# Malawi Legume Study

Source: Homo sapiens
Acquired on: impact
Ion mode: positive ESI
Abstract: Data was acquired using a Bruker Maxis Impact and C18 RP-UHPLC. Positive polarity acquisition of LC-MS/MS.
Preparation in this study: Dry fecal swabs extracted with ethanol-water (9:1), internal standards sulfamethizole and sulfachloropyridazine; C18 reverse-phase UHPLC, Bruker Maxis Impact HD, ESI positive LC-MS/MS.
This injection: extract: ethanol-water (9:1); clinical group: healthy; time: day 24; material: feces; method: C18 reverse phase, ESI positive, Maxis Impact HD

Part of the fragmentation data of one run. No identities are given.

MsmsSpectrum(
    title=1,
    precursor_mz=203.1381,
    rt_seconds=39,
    peakList={86.0865: 89, 114.9599: 66, 132.1017: 999, 133.1107: 142, 133.9575: 69, 137.9721: 93, 150.0770: 63, 156.0449: 109, 157.1303: 189, 158.1268: 76, 163.0199: 76, 175.0257: 83, 184.0308: 83, 189.1177: 83, 203.1361: 609}
)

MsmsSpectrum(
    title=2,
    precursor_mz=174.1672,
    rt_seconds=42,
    peakList={85.0633: 130, 90.1060: 49, 99.0019: 51, 114.0895: 140, 115.0959: 49, 117.0687: 72, 120.0540: 66, 123.0081: 60, 128.0732: 117, 131.9927: 53, 148.0538: 51, 150.0428: 60, 151.0168: 117, 156.1015: 60, 156.1381: 999, 157.1413: 238, 162.0514: 76, 174.1687: 378}
)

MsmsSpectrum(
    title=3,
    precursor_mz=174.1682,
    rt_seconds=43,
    peakList={102.0819: 37, 104.0086: 42, 122.0238: 45, 124.9974: 57, 149.9399: 27, 150.0111: 93, 153.0166: 35, 156.1382: 999, 157.1238: 45, 157.1416: 137, 167.9434: 43, 174.1696: 245}
)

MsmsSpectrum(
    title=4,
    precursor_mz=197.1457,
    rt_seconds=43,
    peakList={95.0609: 999, 112.0875: 639, 113.0903: 125, 123.0562: 59, 124.0164: 68, 134.9388: 57, 138.9508: 61, 154.9932: 77, 156.0082: 77, 160.0424: 55, 164.0388: 66, 170.1342: 46, 174.9820: 125, 176.0150: 84, 178.1313: 125, 179.1380: 52, 185.1058: 52, 197.1474: 398}
)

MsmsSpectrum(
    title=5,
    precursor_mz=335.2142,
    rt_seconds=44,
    peakList={123.0569: 243, 127.0943: 180, 134.9773: 222, 149.0589: 243, 150.0414: 222, 150.0580: 208, 154.1190: 194, 156.1361: 340, 159.0909: 187, 212.0094: 215, 219.1414: 236, 237.1232: 229, 251.1821: 305, 266.0248: 278, 291.1667: 201, 295.1320: 361, 317.2077: 534, 335.2166: 999}
)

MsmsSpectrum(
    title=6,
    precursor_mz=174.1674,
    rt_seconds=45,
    peakList={85.0647: 37, 89.1071: 31, 114.0889: 55, 117.0127: 27, 122.0161: 38, 124.0507: 51, 148.0498: 42, 150.0127: 92, 151.0172: 37, 151.9435: 41, 153.0060: 71, 155.9755: 31, 156.1065: 27, 156.1378: 999, 157.1408: 204, 158.1421: 38, 164.9783: 35, 174.1688: 116}
)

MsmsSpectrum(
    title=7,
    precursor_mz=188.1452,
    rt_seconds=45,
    peakList={77.9860: 71, 86.0984: 350, 91.9564: 58, 128.1070: 413, 129.1122: 145, 136.9529: 69, 141.0868: 58, 145.1069: 69, 145.1332: 999, 146.1417: 84, 147.1410: 61, 158.0956: 61, 163.9413: 54, 165.8746: 95, 166.9696: 69, 169.1318: 214, 186.1303: 71, 188.1489: 115}
)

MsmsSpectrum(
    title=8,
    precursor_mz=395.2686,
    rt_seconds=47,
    peakList={81.0352: 87, 135.0912: 100, 168.1276: 107, 209.1261: 999, 210.1287: 214, 256.9441: 94, 275.0034: 90, 286.9296: 87, 311.1596: 134, 311.1955: 130, 315.1634: 104, 319.1996: 124, 319.9845: 100, 337.0502: 94, 337.0795: 114, 361.2888: 137, 386.0866: 110, 393.2304: 137}
)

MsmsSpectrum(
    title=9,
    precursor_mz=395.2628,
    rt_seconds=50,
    peakList={89.1079: 177, 170.0125: 85, 175.0747: 69, 201.0182: 72, 203.0677: 121, 209.0764: 69, 209.1244: 999, 210.1284: 134, 211.1283: 111, 217.0108: 95, 229.0319: 102, 309.1750: 128, 322.1041: 102, 324.0537: 85, 338.9327: 88, 363.8859: 102, 389.2443: 85, 393.3015: 108}
)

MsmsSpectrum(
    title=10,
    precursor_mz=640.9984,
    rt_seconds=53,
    peakList={246.9278: 574, 369.7677: 723, 378.3748: 404, 390.1239: 510, 393.9557: 404, 418.4997: 553, 422.0549: 489, 423.0104: 701, 423.4578: 425, 468.6858: 553, 523.0894: 617, 545.0789: 425, 552.6323: 468, 588.0714: 489, 600.6403: 489, 602.0287: 446, 620.1956: 446, 641.0063: 999}
)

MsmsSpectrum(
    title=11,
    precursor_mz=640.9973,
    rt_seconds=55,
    peakList={249.8226: 247, 257.9748: 247, 257.9961: 350, 267.9457: 381, 316.9429: 258, 329.9553: 237, 330.9949: 247, 343.0734: 319, 382.9266: 299, 400.1371: 247, 401.2649: 237, 412.1636: 247, 494.7546: 278, 515.1174: 258, 602.0275: 999, 609.9679: 247, 622.6237: 288, 641.0028: 412}
)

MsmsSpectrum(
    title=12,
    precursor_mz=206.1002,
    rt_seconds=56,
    peakList={102.9689: 41, 105.0332: 46, 115.0526: 78, 118.0638: 188, 130.0619: 89, 131.0692: 46, 144.0779: 158, 145.0853: 62, 145.8454: 42, 146.0595: 450, 152.9509: 44, 156.0428: 55, 159.0902: 170, 171.0668: 51, 179.0000: 51, 188.0694: 999, 189.0751: 204, 200.9610: 53}
)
